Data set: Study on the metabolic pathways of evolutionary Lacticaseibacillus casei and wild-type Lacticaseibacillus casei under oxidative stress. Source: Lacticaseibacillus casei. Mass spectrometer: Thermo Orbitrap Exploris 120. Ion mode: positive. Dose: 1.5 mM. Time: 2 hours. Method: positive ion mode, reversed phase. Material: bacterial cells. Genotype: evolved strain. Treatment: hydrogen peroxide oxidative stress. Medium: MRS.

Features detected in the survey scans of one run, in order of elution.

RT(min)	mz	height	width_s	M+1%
3.09	490.2283	4.2e6	2	44
3.09	625.2945	3.9e6	2	59
3.09	411.7274	3.8e6	2	46
3.09	730.3376	3.6e6	3	-
3.09	855.3857	3.4e6	3	42
3.09	731.3230	3.0e6	2	-
3.09	402.2354	2.4e6	2	-
3.09	390.6984	2.4e6	1	-
3.09	84.9289	2.3e6	2	-
3.09	246.1814	2.1e6	3	-
3.09	336.6717	2.0e6	3	-
3.09	585.7830	8.5e6	2	64
3.09	808.3968	6.6e6	3	71
3.09	290.1713	5.6e6	3	-
3.09	543.2768	3.8e6	3	-
3.09	377.2038	3.7e6	2	-
3.09	854.3979	3.6e6	2	81
3.09	320.1819	2.6e6	2	-
3.09	562.2718	2.1e6	2	-
3.10	560.9266	7.7e6	2	82
3.10	759.8601	7.3e6	3	76
3.10	696.6602	6.0e6	2	118
3.10	570.2691	3.5e6	2	58
3.10	661.3300	3.3e6	2	69
3.10	310.1406	3.1e6	3	-
3.10	622.2823	2.9e6	2	38
3.10	678.3223	2.9e6	3	49
3.10	432.2404	2.9e6	2	34
3.10	840.8867	2.5e6	2	83
3.10	324.1560	2.3e6	3	-
3.10	770.8596	2.2e6	2	78
3.10	180.1364	1.4e7	4	21
3.10	288.1920	6.8e6	3	-
3.10	718.8562	6.7e6	2	-
3.10	951.4549	6.6e6	3	100
3.10	753.8210	5.4e6	2	74
3.10	261.1312	5.1e6	2	-
3.10	634.6389	3.9e6	2	80
3.10	207.6212	3.1e6	2	-
3.10	323.6741	3.0e6	2	-
3.10	903.3883	2.8e6	2	102
3.11	768.3782	1.1e7	2	80
3.11	419.2328	7.4e6	2	41
3.11	256.1756	7.3e6	2	-
3.11	276.1500	4.2e6	2	33
3.11	444.5622	4.2e6	3	-
3.11	846.9156	4.0e6	2	80
3.11	338.1714	3.5e6	2	-
3.11	293.1841	3.4e6	2	-
3.11	334.1403	3.0e6	2	-
3.11	184.6184	2.7e6	4	-
3.11	726.3820	2.5e6	2	-
3.11	659.3386	2.4e6	1	-
3.11	720.3666	2.3e6	2	-
3.11	743.0066	2.3e6	1	101
3.11	660.3192	2.3e6	3	-
3.11	588.9651	8.7e6	3	114
3.11	440.7547	6.6e6	2	40
3.11	558.2903	4.5e6	8	-
3.11	467.2967	4.3e6	2	-
3.11	497.7099	3.2e6	2	55
3.11	360.2132	2.8e6	2	-
3.11	741.8474	2.6e6	3	98
3.11	324.1455	2.4e6	2	-
3.11	559.2706	2.3e6	4	-
3.11	278.6584	8.9e6	2	31
3.11	503.2465	5.1e6	2	29
3.11	851.3895	4.1e6	2	76
3.11	116.0707	3.0e6	11	-
3.11	667.3435	2.6e6	2	-
3.11	201.1236	2.5e6	2	-
3.11	470.2623	2.2e6	3	-
3.12	260.1607	1.5e7	2	20
3.12	584.2684	7.3e6	3	30
3.12	719.3564	6.8e6	3	67
3.12	313.6611	6.6e6	2	26
3.12	613.3321	6.3e6	2	26
3.12	391.2081	6.2e6	8	-
3.12	626.3169	5.8e6	3	-
3.12	270.1927	5.2e6	2	-
3.12	642.3106	4.5e6	2	59
3.12	346.2229	3.8e6	2	-
3.12	828.3717	3.3e6	3	52
3.12	711.2616	3.1e6	2	38
3.12	332.2183	3.1e6	2	-
3.12	682.8085	2.9e6	2	72
3.12	421.2068	2.7e6	2	49
3.12	867.9009	2.6e6	3	116
3.12	444.8964	2.4e6	3	96
3.12	739.3738	2.4e6	3	111
3.12	307.1693	2.1e6	1	-
3.12	240.1525	1.1e7	4	20
3.12	444.2227	8.7e6	3	48
3.12	194.1395	4.4e6	4	-
3.12	302.2077	4.4e6	2	-
3.12	203.1392	4.3e6	2	-
3.12	674.3168	4.2e6	2	75
3.12	261.1446	4.0e6	2	-
3.12	447.2274	2.4e6	3	-
3.13	744.3535	1.0e7	3	33
3.13	795.7083	6.7e6	2	116
3.13	384.7725	6.6e6	2	-
3.13	657.3277	6.5e6	2	68
3.13	439.2249	4.4e6	2	51
3.13	669.3583	3.2e6	2	-
3.13	523.2628	3.2e6	1	-
3.13	834.3948	2.8e6	2	124
3.13	302.1709	2.4e6	4	-
3.13	405.1981	2.0e6	3	-
3.13	376.1873	9.3e6	3	21
3.13	295.1655	6.6e6	2	-
3.13	927.7820	5.8e6	3	154
3.13	512.2831	4.5e6	2	59
3.13	244.6574	4.2e6	3	-
3.13	260.1970	3.7e6	2	-
3.13	316.1867	3.7e6	3	-
3.13	396.1768	3.0e6	2	-
3.13	512.2422	3.0e6	3	-
3.14	332.1818	8.9e6	4	-
3.14	304.1869	8.6e6	2	-
3.14	215.6549	7.8e6	3	22
3.14	710.8626	5.4e6	3	64
3.14	777.3662	4.0e6	3	51
3.14	171.1130	3.7e6	3	-
3.14	374.2286	3.1e6	1	-
3.14	362.1928	2.5e6	2	-
3.14	433.2086	1.2e7	2	30
3.14	206.0946	7.1e6	2	-
3.14	506.2974	3.0e6	2	-
3.14	170.0601	2.7e6	2	-
3.14	703.6554	2.7e6	3	90
3.14	189.0687	2.4e6	2	-
3.14	658.8123	2.2e6	2	-
3.14	465.7359	2.2e6	2	92
3.14	336.1558	2.1e6	6	-
3.14	130.0654	2.0e6	2	-
3.15	322.1763	1.1e7	2	18
3.15	290.1711	7.2e6	2	-
3.15	677.3260	6.3e6	2	73
3.15	409.1875	4.4e6	1	-
3.15	375.2235	4.4e6	2	-
3.15	242.1750	3.9e6	2	53
3.15	684.2730	3.4e6	3	29
3.15	159.0917	3.1e6	2	-
3.15	485.2496	2.9e6	2	-
3.15	144.0808	2.8e6	2	-
3.15	718.3444	2.4e6	4	-
3.15	512.5748	2.2e6	3	-
3.15	634.3013	2.1e6	2	-
3.15	755.3578	1.4e7	3	46
3.15	378.1822	1.4e7	3	40
3.15	945.4375	6.4e6	2	125
3.15	616.2935	6.2e6	2	39
3.15	237.1233	4.8e6	2	-
3.15	251.6654	4.4e6	3	27
3.15	294.1452	3.8e6	2	-
3.15	463.7123	3.4e6	3	-
3.15	648.8143	2.9e6	2	75
3.15	521.2766	2.9e6	2	-
3.15	746.8557	2.7e6	3	84
3.15	344.2281	2.5e6	4	-
3.15	835.3962	2.4e6	3	-
3.15	352.1864	2.1e6	2	-
3.15	334.1976	2.1e6	2	-
3.16	253.1183	5.5e6	2	-
3.16	267.1339	3.3e6	2	-
3.16	776.7019	3.2e6	2	90
3.16	569.2888	3.2e6	4	62
3.16	366.2004	3.1e6	2	47
3.16	380.1821	2.8e6	2	-
3.16	428.1586	2.7e6	1	-
3.16	451.2406	2.3e6	2	-
3.16	546.7700	1.0e7	3	59
3.16	420.2401	5.6e6	2	40
3.16	532.2570	5.4e6	3	52
3.16	472.2774	3.8e6	1	-
3.16	314.2075	3.7e6	2	-
3.17	540.7936	1.4e7	2	55
3.17	428.2504	1.3e7	2	21
3.17	594.2445	1.3e7	2	28
3.17	351.2435	9.2e6	4	-
3.17	484.2461	8.6e6	2	56
3.17	208.6469	6.9e6	2	16
3.17	764.3638	6.4e6	3	-
3.17	201.0450	5.5e6	2	-
3.17	514.2816	5.4e6	3	48
3.17	674.8003	4.6e6	2	86
3.17	942.9113	3.6e6	1	82
3.17	967.4858	3.3e6	2	44
3.17	293.1914	3.1e6	2	-
3.17	671.3330	2.9e6	3	-
3.17	461.2611	2.6e6	2	-
3.17	663.3206	2.4e6	3	-
3.17	480.1990	2.3e6	2	-
3.17	839.4215	2.3e6	2	-
3.17	213.1233	2.1e6	3	-
3.17	759.3686	2.1e6	3	-
3.17	384.7723	1.4e7	2	48
3.17	411.2353	6.6e6	2	56
3.17	498.2436	6.2e6	2	37
3.17	794.3793	5.2e6	2	71
3.17	814.8818	5.1e6	3	88
3.17	591.2747	5.1e6	3	66
3.17	390.1874	5.0e6	2	-
3.17	459.2451	3.8e6	3	-
3.17	607.2970	3.7e6	2	54
3.17	697.3411	3.6e6	3	45
3.17	782.3727	3.5e6	3	77
3.17	258.6607	3.5e6	3	-
3.17	338.1347	3.3e6	2	-
3.17	578.2903	2.8e6	2	-
3.17	679.3483	2.6e6	3	-
3.17	388.2191	2.3e6	3	-
3.17	316.1969	2.3e6	4	-
3.17	209.1385	2.2e6	2	-
3.18	691.8311	4.9e6	2	61
3.18	229.6578	3.9e6	2	-
3.18	318.2025	3.8e6	2	-
3.18	939.9268	3.2e6	2	100
3.18	846.7464	4.3e6	2	112
3.18	453.2341	3.5e6	2	60
3.18	737.3400	2.7e6	3	86
3.18	671.8288	2.1e6	2	-
3.18	809.4184	2.1e6	1	-
3.18	592.2729	1.5e7	2	32
3.18	346.1975	9.5e6	2	18
3.18	262.1187	8.2e6	2	-
3.18	486.2561	7.3e6	2	26
3.18	265.1960	7.1e6	3	29
3.18	599.2988	6.7e6	2	65
3.18	280.1293	5.3e6	2	-
3.18	790.3756	5.0e6	3	159
3.18	786.3642	4.3e6	3	47
3.18	504.2298	4.0e6	2	30
3.18	346.2338	3.9e6	2	-
3.18	405.2115	3.5e6	2	-
3.18	831.3840	3.1e6	2	55
3.18	667.3110	3.0e6	3	74
3.18	417.7090	2.9e6	2	-
3.18	362.1925	2.8e6	2	-
3.18	541.5976	2.8e6	3	71
3.18	662.8180	2.6e6	4	-
3.18	614.3146	2.6e6	3	-
3.18	442.2155	2.5e6	4	-
3.18	586.3201	2.3e6	2	-
3.18	570.2681	2.3e6	2	-
3.18	331.1978	2.3e6	2	-
3.18	426.2165	2.1e6	3	-
3.18	684.3694	2.1e6	2	-
3.18	432.7177	2.0e6	2	-
3.19	298.5201	6.2e6	2	56
3.19	471.2565	5.8e6	2	-
3.19	429.2346	5.6e6	2	-
3.19	368.1454	5.5e6	2	-
3.19	558.2766	5.2e6	2	35
3.19	362.7593	3.9e6	2	53
3.19	201.1234	3.8e6	2	-
3.19	624.3371	3.6e6	2	-
3.19	713.3462	3.3e6	2	-
3.19	673.3158	3.1e6	4	-
3.19	310.1400	2.8e6	2	-
3.19	712.3657	2.7e6	3	-
3.19	447.2769	2.6e6	2	-
3.19	371.1933	2.6e6	2	-
3.19	282.1343	2.3e6	4	-
3.19	401.2397	2.2e6	2	-
3.19	940.9275	2.0e6	3	-
3.19	242.1751	1.5e7	2	49
3.19	451.2192	1.0e7	2	23
3.19	261.1446	1.0e7	2	-
3.19	264.1448	7.7e6	2	28
3.19	490.7382	7.0e6	2	43
3.19	357.1770	6.6e6	2	-
3.19	293.1134	5.6e6	2	-
3.19	497.2726	4.6e6	3	24
3.19	625.7994	4.6e6	3	67
3.19	674.3521	3.7e6	4	74
3.19	576.8048	3.0e6	3	47
3.19	295.1653	2.7e6	2	-
3.19	789.7052	2.5e6	1	83
3.19	334.7299	2.3e6	5	-
3.19	274.9417	2.2e6	4	-
3.19	229.1260	2.1e6	2	-
3.19	819.3983	2.1e6	2	-
3.19	265.6685	2.0e6	4	-
3.20	263.6842	1.4e7	4	29
3.20	690.3263	1.2e7	2	66
3.20	378.2029	9.2e6	3	24
3.20	351.5779	6.2e6	4	40
3.20	589.2869	5.3e6	3	46
3.20	389.2399	2.8e6	3	-
3.20	361.6722	2.2e6	2	-
3.20	557.2925	2.0e6	3	-
3.20	800.3882	1.4e7	2	119
3.20	882.4696	1.0e7	2	41
3.20	263.9351	9.8e6	4	-
3.20	634.2825	3.7e6	2	-
3.20	242.1500	3.3e6	2	-
3.20	343.1794	2.9e6	2	-
3.20	289.1440	2.3e6	2	-
3.20	475.2406	2.1e6	3	-
3.21	685.3523	1.1e7	3	32
3.21	657.2737	4.9e6	2	31
3.21	661.8145	4.8e6	2	66
3.21	424.2017	4.6e6	2	36
3.21	518.2607	3.9e6	3	66
3.21	573.2843	3.8e6	3	57
3.21	440.2511	3.6e6	2	-
3.21	630.3081	3.3e6	2	33
3.21	606.2622	3.2e6	2	-
3.21	324.1557	3.1e6	3	-
3.21	197.1285	3.1e6	3	-
3.21	618.2989	2.9e6	3	-
3.21	629.3281	2.3e6	4	-
3.21	562.2528	2.1e6	2	-
3.21	532.7732	1.0e7	2	44
3.21	472.2407	6.2e6	2	39
3.21	478.2699	3.6e6	2	72
3.21	847.3962	3.3e6	2	50
3.21	603.3168	3.2e6	2	-
3.21	823.0804	2.8e6	2	122
3.21	302.1608	2.7e6	2	-
3.21	887.9170	2.6e6	2	79
3.21	523.7535	2.5e6	3	65
3.21	588.2894	2.5e6	3	44
3.21	788.3790	2.5e6	1	-
3.21	679.8435	2.3e6	4	81
3.21	462.7619	2.3e6	2	-
3.21	243.6858	2.2e6	3	-
3.21	854.4078	2.1e6	2	-
3.22	231.1705	1.5e7	2	13
3.22	281.1134	1.5e7	2	16
3.22	610.3245	1.3e7	3	48
3.22	252.6778	7.3e6	2	29
3.22	345.2137	6.9e6	2	-
3.22	440.2145	6.2e6	2	26
3.22	399.2605	5.5e6	2	21
3.22	720.8346	5.4e6	2	67
3.22	662.8428	5.4e6	2	70
3.22	276.1345	5.3e6	2	-
3.22	374.2287	5.3e6	2	-
3.22	336.5682	4.7e6	2	57
3.22	631.7918	3.7e6	3	83
3.22	454.2666	2.7e6	2	-
3.22	590.3126	2.1e6	3	-
3.22	271.5260	6.4e6	3	50
3.22	328.1745	5.9e6	2	32
3.22	272.1788	5.9e6	2	32
3.22	203.1391	4.2e6	2	-
3.22	334.4791	3.3e6	4	-
3.22	267.7847	2.9e6	4	-
3.22	243.1831	2.3e6	3	-
3.22	583.2781	2.3e6	2	74
3.22	324.6626	2.2e6	2	-
3.22	479.2509	2.1e6	2	-
3.22	146.0602	2.1e6	2	-
3.22	898.0741	2.1e6	3	85
3.23	458.2614	1.2e7	2	24
3.23	293.1913	7.4e6	2	35
3.23	483.7358	4.8e6	3	-
3.23	252.9286	4.7e6	2	-
3.23	274.6909	3.4e6	3	-
3.23	429.2711	2.7e6	3	-
3.23	485.2720	2.6e6	3	-
3.23	302.2075	2.5e6	3	-
3.23	598.2886	2.4e6	3	61
3.23	496.7471	2.3e6	2	74
3.23	267.9853	2.2e6	3	-
3.23	358.1611	2.2e6	2	-
3.23	552.2635	5.5e6	2	58
3.23	316.2234	3.0e6	2	-
3.23	476.2353	2.6e6	2	-
3.23	567.2842	2.4e6	2	-
3.23	679.3781	2.2e6	2	-
3.24	308.6870	9.1e6	4	30
3.24	235.1079	4.8e6	2	-
3.24	859.4060	3.7e6	3	93
3.24	340.1926	3.2e6	2	38
3.24	484.2281	2.3e6	3	-
3.24	610.2398	2.2e6	2	-
3.24	390.6839	1.5e7	2	42
3.24	371.2293	1.5e7	2	16
3.24	443.7116	1.4e7	2	33
3.24	171.1129	1.2e7	2	-
3.24	635.3047	4.6e6	2	54
3.24	555.3140	2.8e6	2	-
3.24	449.7592	2.7e6	3	58
3.24	478.7198	2.4e6	2	-
3.24	756.3921	2.3e6	2	-
3.25	571.3094	1.1e7	2	26
3.25	387.2241	5.9e6	4	-
3.25	543.2807	5.3e6	2	-
3.25	591.3019	5.1e6	2	71
3.25	513.7887	5.0e6	2	47
3.25	290.1893	4.8e6	2	49
3.25	316.1869	4.8e6	3	-
3.25	456.2455	4.3e6	5	-
3.25	310.1499	4.3e6	3	-
3.25	535.7673	4.1e6	3	52
3.25	470.2251	4.0e6	2	24
